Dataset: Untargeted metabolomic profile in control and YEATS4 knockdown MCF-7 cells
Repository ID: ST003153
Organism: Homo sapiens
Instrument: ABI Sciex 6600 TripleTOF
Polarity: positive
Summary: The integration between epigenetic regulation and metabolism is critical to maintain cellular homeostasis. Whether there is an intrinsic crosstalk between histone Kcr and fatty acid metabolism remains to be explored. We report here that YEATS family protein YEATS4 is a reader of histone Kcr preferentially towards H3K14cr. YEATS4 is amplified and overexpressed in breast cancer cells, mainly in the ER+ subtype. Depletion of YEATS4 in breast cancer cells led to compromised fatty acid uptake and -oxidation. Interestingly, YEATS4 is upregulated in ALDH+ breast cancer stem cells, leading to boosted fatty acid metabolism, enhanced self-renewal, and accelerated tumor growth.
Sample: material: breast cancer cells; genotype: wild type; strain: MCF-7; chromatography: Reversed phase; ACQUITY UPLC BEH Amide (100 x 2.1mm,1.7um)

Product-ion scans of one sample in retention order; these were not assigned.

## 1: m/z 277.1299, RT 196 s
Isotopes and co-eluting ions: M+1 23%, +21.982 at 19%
     peak_mz    abundance
=========================
     120.083          999
      98.979          432
      84.048          379
     157.047          199
      76.041          159
     166.096          159
     140.018          119
     117.874           80
     123.056           80
     131.050           80
     139.034           80
     149.029           80
     196.056           80
     196.854           80
      45.017           40
      89.946           40
      93.073           40
     102.048           40

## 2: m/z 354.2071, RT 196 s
     peak_mz    abundance
=========================
      59.061          999
     285.907          264
      98.980          211
     340.924          211
      42.033          158
     152.074          158
     163.090          158
     275.123          158
     341.921          158
     130.072          106
     136.067          106
     150.062          106
     159.096          106
     165.097          106
     193.096          106
     223.954          106
     225.108          106
     249.111          106

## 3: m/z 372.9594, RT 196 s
     peak_mz    abundance
=========================
     214.965          999
     256.973          711
     312.930          626
      98.976          394
     123.058          394
      83.062          197
      91.048          197
     124.139          197
     196.956          197
     198.967          197
     270.924          197
     272.908          197
     326.194          197
     330.933          197
     352.047          197
     135.854           98
     136.066           98
     137.074           98

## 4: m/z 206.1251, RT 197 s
     peak_mz    abundance
=========================
      83.000          999
     111.007          999
     124.033          500
     206.123          500
      59.051          250
      64.928          250
     101.011          250
     102.025          250
     119.840          250
     121.024          250
     122.092          250
     131.042          250
     132.072          250
     146.899          250
     160.116          250
     161.084          250
     162.079          250
     171.147          250

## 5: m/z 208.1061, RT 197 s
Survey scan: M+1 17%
     peak_mz    abundance
=========================
     193.156          999
     123.072          313
     192.146          313
      83.002          209
      85.004          209
      91.055          209
     111.007          209
     113.006          209
     178.134          209
      59.052          104
      73.078          104
      75.047          104
      81.035          104
      85.980          104
      90.040          104
      97.066          104
     103.040          104
     106.972          104

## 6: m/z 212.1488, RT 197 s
     peak_mz    abundance
=========================
     208.182          999
      98.074          666
     108.084          666
     119.061          666
      45.039          333
      56.971          333
      97.872          333
     136.080          333
     170.084          333
     183.030          333
     195.069          333
     200.122          333
      47.979          285
      56.047          285
      57.954          285
     150.095          285
     151.180          285
     151.977          285

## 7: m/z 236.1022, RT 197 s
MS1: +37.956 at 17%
     peak_mz    abundance
=========================
     177.150          999
      43.942          500
      46.070          500
      59.035          500
      59.887          500
      72.058          500
      75.988          500
      76.928          500
      98.975          500
     105.905          500
     111.035          500
     123.072          500
     124.105          500
     136.080          500
     138.037          500
     148.094          500
     150.102          500
     160.123          500

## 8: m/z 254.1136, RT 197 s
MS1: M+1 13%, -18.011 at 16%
     peak_mz    abundance
=========================
     136.079          999
     119.052          198
     123.049          105
     165.061           71
      91.057           68
     147.046           56
     208.109           34
      88.077           23
      95.052           23
     107.054           23
     121.072           23

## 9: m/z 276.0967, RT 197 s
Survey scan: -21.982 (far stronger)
     peak_mz    abundance
=========================
     136.080          999
     107.086          500
     123.050          500
     174.135          500
     208.805          500
      86.008          250
     110.085          250
     144.171          250
     149.144          250
     152.133          250
     172.907          250
     185.976          250
     190.911          250
     193.899          250
     209.136          250
     224.034          250
     234.180          250
     254.131          250

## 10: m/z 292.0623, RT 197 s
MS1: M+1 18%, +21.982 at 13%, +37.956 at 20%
     peak_mz    abundance
=========================
      75.075          999
     174.029          999
      61.979          500
      67.051          500
      70.010          500
      82.071          500
      83.944          500
      91.044          500
      97.103          500
     100.983          500
     133.102          500
     146.005          500
     150.993          500
     190.975          500
     198.876          500
     227.985          500
     274.205          500
     284.804          500

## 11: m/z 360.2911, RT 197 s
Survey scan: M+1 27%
     peak_mz    abundance
=========================
      85.033          999
     258.973          192
     131.075          128
     144.109          128
     181.168          128
     196.948          128
     199.177          128
     214.963          128
     283.207          128
      60.084           64
      85.984           64
      97.069           64
     100.974           64
     110.948           64
     121.108           64
     152.921           64
     163.162           64
     169.098           64

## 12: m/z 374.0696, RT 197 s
     peak_mz    abundance
=========================
     192.043          999
      85.032          666
     174.033          666
     214.963          666
     230.059          666
     248.071          666
     252.009          666
     360.282          666
      93.933          333
     102.001          333
     107.054          333
     116.139          333
     129.105          333
     136.125          333
     163.088          333
     175.007          333
     219.264          333
     220.034          333

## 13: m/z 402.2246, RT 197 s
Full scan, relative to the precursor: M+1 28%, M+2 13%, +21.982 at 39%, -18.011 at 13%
     peak_mz    abundance
=========================
      86.099          999
     116.071          749
      70.041          250
      85.029          250
     144.141          250
     148.880          250
     161.877          250
     185.141          250
     199.175          250
     223.996          250
     228.108          250
     231.932          250
     260.143          250
     276.002          250
     281.757          250
     282.791          250
     282.992          250
     298.932          250

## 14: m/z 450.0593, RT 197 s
     peak_mz    abundance
=========================
      46.066          999
     186.962          999
     318.000          999
      67.071          500
      85.103          500
     122.040          500
     200.105          500
     247.028          500
     257.052          500
     288.974          500
     309.165          500
     327.213          500
     332.961          500
     359.682          500
     363.155          500
     408.243          500
     414.203          500
     426.326          500

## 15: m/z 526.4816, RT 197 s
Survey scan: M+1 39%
     peak_mz    abundance
=========================
     526.480          999
      53.080          500
      69.987          250
      97.967          250
     121.094          250
     212.757          250
     231.179          250
     279.177          250
     310.679          250
     316.323          250
     324.737          250
     345.984          250
     365.989          250
     369.058          250
     405.814          250
     408.888          250
     413.031          250
     441.965          250

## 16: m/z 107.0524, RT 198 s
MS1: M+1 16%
     peak_mz    abundance
=========================
      77.041          999
      51.025          445
      55.022          297
      42.034          148
      69.895          148
      79.057          148
      79.993          148
      41.048          127
      42.965          127
      47.937          127
      50.007          127
      53.040          127
      55.972          127
      56.999          127
      57.902          127
      58.938          127
      60.074          127
      60.958          127

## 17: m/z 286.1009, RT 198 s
     peak_mz    abundance
=========================
      46.068          999
     166.052          999
     241.012          999
      53.046          500
      57.052          500
      72.964          500
      77.041          500
      78.991          500
      84.958          500
      90.125          500
      95.092          500
      97.081          500
     168.984          500
     170.095          500
     175.860          500
     194.085          500
     210.091          500
     223.958          500

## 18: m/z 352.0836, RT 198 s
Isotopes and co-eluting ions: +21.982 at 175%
     peak_mz    abundance
=========================
     135.983          999
     144.078          999
     152.074          999
     167.022          999
     174.031          999
     177.886          999
     192.027          999
     226.106          999
     249.086          999
     270.989          999
     286.055          999
     340.205          999
     218.949          856
     222.916          856
     223.269          856
     224.053          856
     225.897          856
     227.896          856

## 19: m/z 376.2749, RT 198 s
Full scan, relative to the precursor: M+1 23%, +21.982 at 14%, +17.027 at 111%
     peak_mz    abundance
=========================
     376.274          999
     302.194          500
      70.068          250
      70.921          250
      74.100          250
      98.976          250
     136.062          250
     149.962          250
     183.116          250
     206.046          250
     209.132          250
     212.934          250
     258.882          250
     277.988          250
     286.233          250
     288.121          250
     302.708          250
     316.765          250

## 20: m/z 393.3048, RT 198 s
     peak_mz    abundance
=========================
     376.282          999
     149.031          117
     209.132          117
     248.078          117
      61.969           59
      75.018           59
      96.091           59
     192.037           59
     194.930           59
     291.893           59
     293.186           59
     327.660           59
     329.933           59
     331.664           59
     332.850           59
     347.075           59
     237.155           50
     238.861           50

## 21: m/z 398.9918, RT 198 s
     peak_mz    abundance
=========================
     256.975          999
     376.271          726
      85.103          290
     229.106          290
     285.902          290
     338.965          290
     340.929          290
      82.952          145
     129.049          145
     140.145          145
     147.129          145
     154.939          145
     171.024          145
     180.981          145
     181.102          145
     198.961          145
     267.102          145
     274.985          145

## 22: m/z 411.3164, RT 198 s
     peak_mz    abundance
=========================
     270.291          999
     256.968          666
      68.043          333
     116.836          333
     155.858          333
     185.059          333
     266.233          333
     304.022          333
     308.155          333
     309.887          333
     368.283          333
     382.798          333
     399.128          333
     271.836          285
     272.908          285
     273.061          285
     273.201          285
     277.101          285

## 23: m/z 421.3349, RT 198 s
     peak_mz    abundance
=========================
     376.268          999
     104.999          666
     256.966          666
      59.006          333
      65.047          333
      71.086          333
     110.125          333
     180.992          333
     211.112          333
     212.053          333
     243.881          333
     244.035          333
     262.966          333
     264.934          333
     309.024          333
     338.996          333
     403.176          333
     411.395          333

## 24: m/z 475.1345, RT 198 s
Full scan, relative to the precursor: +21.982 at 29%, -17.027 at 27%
     peak_mz    abundance
=========================
     256.970          999
     341.074          682
     355.088          682
      59.064          341
     174.079          341
     262.196          341
     134.037          171
     142.061          171
     144.894          171
     152.192          171
     176.821          171
     187.054          171
     210.771          171
     274.917          171
     280.903          171
     290.790          171
     291.860          171
     294.724          171

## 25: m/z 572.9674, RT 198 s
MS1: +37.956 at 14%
     peak_mz    abundance
=========================
     414.963          999
     147.189          666
     256.979          666
     272.272          666
     363.364          666
     513.062          666
     572.963          666
     174.879          333
     175.869          333
     192.959          333
     204.960          333
     218.858          333
     226.885          333
     231.983          333
     232.986          333
     237.012          333
     267.882          333
     268.201          333

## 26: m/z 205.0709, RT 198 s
     peak_mz    abundance
=========================
     159.063          999
      85.012          691
      58.998          345
     131.065          345
     132.046          345
      41.950          173
      63.928          173
      86.991          173
     102.043          173
     116.021          173
     154.170          173
     158.047          173
     162.119          173
     178.811          173
     139.909          148
     144.078          148
     144.813          148
     145.887          148

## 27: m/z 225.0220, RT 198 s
     peak_mz    abundance
=========================
     101.950          999
      82.999          766
     101.008          759
     111.007          382
      96.081          306
     124.031          229
      72.082          153
      79.056          153
      83.984          153
     159.064          153
      43.052           76
      70.064           76
      77.040           76
      85.012           76
      87.063           76
      95.090           76
     109.068           76
     119.018           76

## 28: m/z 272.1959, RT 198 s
     peak_mz    abundance
=========================
      85.029          999
      75.026          162
     111.082          162
      82.999          108
      83.981          108
     136.064          108
     168.016          108
      46.053           54
      55.058           54
      87.048           54
     106.043           54
     108.979           54
     117.856           54
     121.092           54
     124.039           54
     129.103           54
     154.930           54
     164.854           54

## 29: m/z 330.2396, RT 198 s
     peak_mz    abundance
=========================
      91.054          999
      98.986          999
     228.902          666
      55.056          333
      75.008          333
      85.068          333
      89.043          333
     104.076          333
     105.113          333
     109.082          333
     119.062          333
     122.076          333
     154.937          333
     171.959          333
     185.063          333
     187.805          333
     216.207          333
     249.789          333

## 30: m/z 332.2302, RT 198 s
     peak_mz    abundance
=========================
     173.131          999
      85.034          755
      86.096          615
     212.122          285
      87.061          190
      95.055          190
      98.975          190
     189.776          190
     207.046          190
     261.066          190
     123.058           95
     124.122           95
     135.120           95
     136.072           95
     137.100           95
     138.901           95
     140.969           95
     141.096           95

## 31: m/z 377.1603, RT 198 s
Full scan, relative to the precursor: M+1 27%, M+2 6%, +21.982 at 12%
     peak_mz    abundance
=========================
     243.096          999
     377.155          507
     256.970          265
     359.154          124
      69.036           99
     172.093           99
      57.035           74
      86.096           49
      99.052           49
     117.057           49
     198.072           49
     200.092           49
     214.954           49
     217.063           49
     226.058           49
     261.053           49
     271.005           49
     275.001           49

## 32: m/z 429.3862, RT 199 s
     peak_mz    abundance
=========================
     116.073          999
     126.046          999
     147.069          999
     174.991          999
     243.107          999
     377.168          999
     377.286          999
     129.963          500
     130.856          500
     131.843          500
     134.928          500
     135.915          500
     136.085          500
     138.003          500
     154.070          500
     157.038          500
     158.089          500
     165.884          500

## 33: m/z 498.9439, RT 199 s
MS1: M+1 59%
     peak_mz    abundance
=========================
     340.973          999
     210.192          666
     372.963          666
     156.987          333
     157.934          333
     158.843          333
     168.875          333
     176.892          333
     182.104          333
     186.073          333
     186.958          333
     191.146          333
     191.801          333
     199.971          333
     203.976          333
     208.819          333
     210.953          333
     219.026          333

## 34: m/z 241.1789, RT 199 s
     peak_mz    abundance
=========================
      98.979          999
     223.992           21

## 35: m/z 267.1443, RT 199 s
     peak_mz    abundance
=========================
     120.086          999
      98.978          582
      43.020          100
     136.061          100
     188.183          100
      45.021           50
      71.955           50
     102.058           50
     103.037           50
     120.925           50
     122.078           50
     124.009           50
     125.089           50
     137.071           50
     150.057           50
     151.102           50
     154.144           50
     157.072           50

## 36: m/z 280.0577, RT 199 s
     peak_mz    abundance
=========================
     150.031          999
     149.028          514
      57.070          258
     202.056          210
     262.190          168
     120.088          126
     152.040          126
     198.047          126
      78.989           84
      98.979           84
     139.009           84
     201.060           84
     234.196           84
      58.078           42
      72.981           42
      84.937           42
      87.026           42
     111.083           42

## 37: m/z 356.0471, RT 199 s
     peak_mz    abundance
=========================
     256.971          999
     149.024          371
      98.982          248
     150.031          248
     238.951          248
     274.988          248
     280.111          248
     287.905          248
     314.915          248
     151.988          124
     169.023          124
     181.176          124
     198.059          124
     198.969          124
     214.969          124
     220.208          124
     230.966          124
     239.773          124

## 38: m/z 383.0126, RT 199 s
     peak_mz    abundance
=========================
     256.975          999
     136.066          500
     212.963          500
     280.984          500
     328.275          500
     108.945          250
     121.929          250
     140.030          250
     142.909          250
     171.212          250
     172.993          250
     176.220          250
     177.145          250
     178.004          250
     180.974          250
     181.888          250
     185.995          250
     186.836          250

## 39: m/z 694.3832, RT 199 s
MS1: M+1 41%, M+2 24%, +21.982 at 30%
     peak_mz    abundance
=========================
     399.301          999
     458.257          999
     583.705          999
     601.608          999
     667.149          999
     680.933          999
     171.843          500
     174.081          500
     177.117          500
     192.932          500
     197.855          500
     200.811          500
     225.271          500
     273.341          500
     276.045          500
     338.148          500
     363.410          500
     367.340          500

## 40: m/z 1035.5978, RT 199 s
     peak_mz    abundance
=========================
     783.467          999
     854.505          999
     134.039          666
     459.747          666
     584.483          666
     888.956          666
     975.643          666
     991.806          666
     148.887          333
     159.200          333
     160.091          333
     164.056          333
     165.837          333
     169.914          333
     172.922          333
     180.855          333
     201.906          333
     240.065          333

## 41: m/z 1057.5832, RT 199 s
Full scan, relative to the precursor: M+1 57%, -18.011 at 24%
     peak_mz    abundance
=========================
     345.350          999
     627.299          999
     684.047          999
     831.889          999
     995.772          999
     173.055          500
     175.097          500
     182.214          500
     189.994          500
     199.164          500
     203.094          500
     204.026          500
     207.816          500
     219.776          500
     337.265          500
     338.728          500
     426.123          500
     431.355          500

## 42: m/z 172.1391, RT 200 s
     peak_mz    abundance
=========================
     155.063          999
      58.067          749
     112.927          749
     145.081          749
      57.070          500
      60.085          500
      81.072          500
      90.934          500
      98.975          500
     102.062          500
     126.109          500
      59.075          250
      65.045          250
      67.057          250
      68.901          250
      70.066          250
      72.048          250
      84.079          250

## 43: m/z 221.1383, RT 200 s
     peak_mz    abundance
=========================
      98.978          999
      56.051          563
      62.983          563
      59.050          282
      71.949          282
     131.065          282
     189.096          282
     207.785          282
      51.006          141
      54.984          141
      57.052          141
      67.054          141
      79.049          141
      89.894          141
      95.014          141
      99.868          141
     103.058          141
     105.060          141

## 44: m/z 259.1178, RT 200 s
     peak_mz    abundance
=========================
      98.981          999
     140.074          389
      46.066          259
      99.981          259
     100.975          259
     138.945          259
     154.941          259
     156.045          259
      42.922          130
      50.937          130
      58.063          130
      61.909          130
      64.934          130
      69.922          130
      85.036          130
      88.989          130
      89.877          130
      97.043          130

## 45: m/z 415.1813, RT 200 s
     peak_mz    abundance
=========================
     256.973          999
     283.132          180
     122.073          114
     119.087           86
     265.116           86
     325.069           86
     139.101           57
     144.052           57
     175.086           57
     183.160           57
     214.965           57
     274.983           57
     286.048           57
     398.310           57
     124.088           29
     125.123           29
     126.983           29
     129.898           29

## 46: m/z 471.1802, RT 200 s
     peak_mz    abundance
=========================
     471.187          999
     256.975          400
     390.951          400
     447.003          400
     130.938          200
     157.199          200
     161.192          200
     184.985          200
     189.117          200
     198.017          200
     198.886          200
     217.760          200
     248.896          200
     260.030          200
     260.237          200
     267.193          200
     270.744          200
     272.162          200

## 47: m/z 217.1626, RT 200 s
     peak_mz    abundance
=========================
      98.976          999
      72.082          713
      55.056          281
     155.072          159
      74.932          106
      82.034          106
      83.050          106
     111.046          106
     113.058          106
      45.034           53
      45.903           53
      71.952           53
      72.995           53
      99.090           53
     101.062           53
     110.915           53
     142.993           53
     173.037           53

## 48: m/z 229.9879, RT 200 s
     peak_mz    abundance
=========================
     157.080          999
      81.068          666
     114.960          666
     173.076          666
     184.101          666
      42.056          333
      44.052          333
      57.063          333
      61.927          333
      74.907          333
      93.070          333
      98.975          333
     119.851          333
     137.166          333
     169.065          333
     173.986          333
     213.917          333
     150.910          285

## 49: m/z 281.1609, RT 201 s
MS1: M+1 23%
     peak_mz    abundance
=========================
     136.080          999
     151.033          257
     198.983          257
      58.076          171
      91.056          171
     149.028          171
      40.962           86
      57.068           86
      98.981           86
     100.986           86
     110.066           86
     116.077           86
     119.053           86
     121.064           86
     123.053           86
     134.063           86
     150.029           86
     152.078           86

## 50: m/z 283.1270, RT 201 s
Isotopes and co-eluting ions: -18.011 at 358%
     peak_mz    abundance
=========================
     136.067          999
      98.979           85
      82.035           63
     119.033           42
     150.057           42
     156.971           42
     178.070           42
     202.078           42
     217.094           42
     265.101           42
      49.932           21
      81.039           21
      81.899           21
      84.046           21
      87.027           21
      89.036           21
      99.977           21
     101.025           21

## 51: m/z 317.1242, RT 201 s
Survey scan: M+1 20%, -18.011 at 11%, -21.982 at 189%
     peak_mz    abundance
=========================
     147.085          999
     170.048          719
      98.979          645
     234.936          387
     256.977          387
     120.088          258
     172.904          258
     190.909          258
      78.898          129
      81.896          129
      87.097          129
     119.102          129
     149.072          129
     150.031          129
     166.085          129
     186.116          129
     188.032          129
     196.948          129

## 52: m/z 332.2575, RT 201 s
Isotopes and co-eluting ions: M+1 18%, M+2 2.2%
     peak_mz    abundance
=========================
      85.029          999
      69.072          203
      60.082          169
     332.256          149
     144.109           57
     145.055           57
      57.035           43
     103.041           43
     135.117           43
     153.137           43
     255.163           43
      59.074           28
      83.089           28
      95.089           28
      98.989           28
     204.131           28
     273.185           28
     326.357           28

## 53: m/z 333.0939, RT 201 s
     peak_mz    abundance
=========================
      85.030          999
      86.035          171
      60.080          114
     153.134          114
      44.902           57
      61.084           57
      69.072           57
      71.084           57
      71.894           57
      80.918           57
      97.066           57
      98.986           57
     103.040           57
     122.048           57
     126.888           57
     136.067           57
     144.080           57
     145.059           57

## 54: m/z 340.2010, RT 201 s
     peak_mz    abundance
=========================
     120.083          999
     257.976          567
     240.997          488
     166.090          390
     256.982          390
      46.066          293
      98.978          293
      85.032          195
     130.052          195
     199.976          195
     213.981          195
      42.966           98
      44.917           98
      65.036           98
      99.981           98
     102.056           98
     132.045           98
     137.992           98

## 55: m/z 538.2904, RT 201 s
     peak_mz    abundance
=========================
     281.069          999
     283.063          666
     338.970          666
     343.024          666
     412.874          666
     417.051          666
     505.126          666
     120.081          333
     147.071          333
     149.046          333
     216.908          333
     217.146          333
     228.265          333
     240.995          333
     246.110          333
     257.981          333
     277.124          333
     281.352          333

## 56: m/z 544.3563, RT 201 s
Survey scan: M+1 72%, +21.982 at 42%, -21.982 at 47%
     peak_mz    abundance
=========================
     215.124          999
     314.177          999
     418.915          999
      48.996          500
     120.862          500
     171.173          500
     174.079          500
     195.077          500
     213.069          500
     281.057          500
     294.360          500
     352.722          500
     368.869          500
     384.321          500
     385.093          500
     439.967          500
     471.360          500
     489.298          500

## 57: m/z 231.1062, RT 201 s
     peak_mz    abundance
=========================
      81.047          999
      46.068          666
      70.064          666
      98.979          666
     130.885          666
     148.911          666
     158.079          666
     170.921          666
      50.908          333
      57.032          333
      64.969          333
      77.041          333
      82.957          333
     112.928          333
     115.030          333
     117.030          333
     123.078          333
     124.063          333

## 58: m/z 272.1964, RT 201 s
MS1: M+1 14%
     peak_mz    abundance
=========================
      85.030          999
      75.028           61
      83.087           60
      60.082           31
      69.070           31
     111.086           31
     112.925           23
     136.064           23
     168.990           23
     213.116           23

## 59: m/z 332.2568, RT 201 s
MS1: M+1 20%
     peak_mz    abundance
=========================
      85.030          999
     332.258          132
      60.082           86
     145.052           74
     144.106           41
     159.036           41
     255.165           33
     103.040           31
     153.137           28
     135.120           24

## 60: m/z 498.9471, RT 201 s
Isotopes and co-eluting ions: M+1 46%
     peak_mz    abundance
=========================
      85.034          999
     332.256          999
     372.948          999
     104.111          666
     127.884          666
     256.977          666
     275.132          666
     282.083          666
     312.933          666
     325.730          666
     327.895          666
     366.847          666
     379.161          666
     381.439          666
     394.943          666
     396.044          666
     406.372          666
     412.954          666
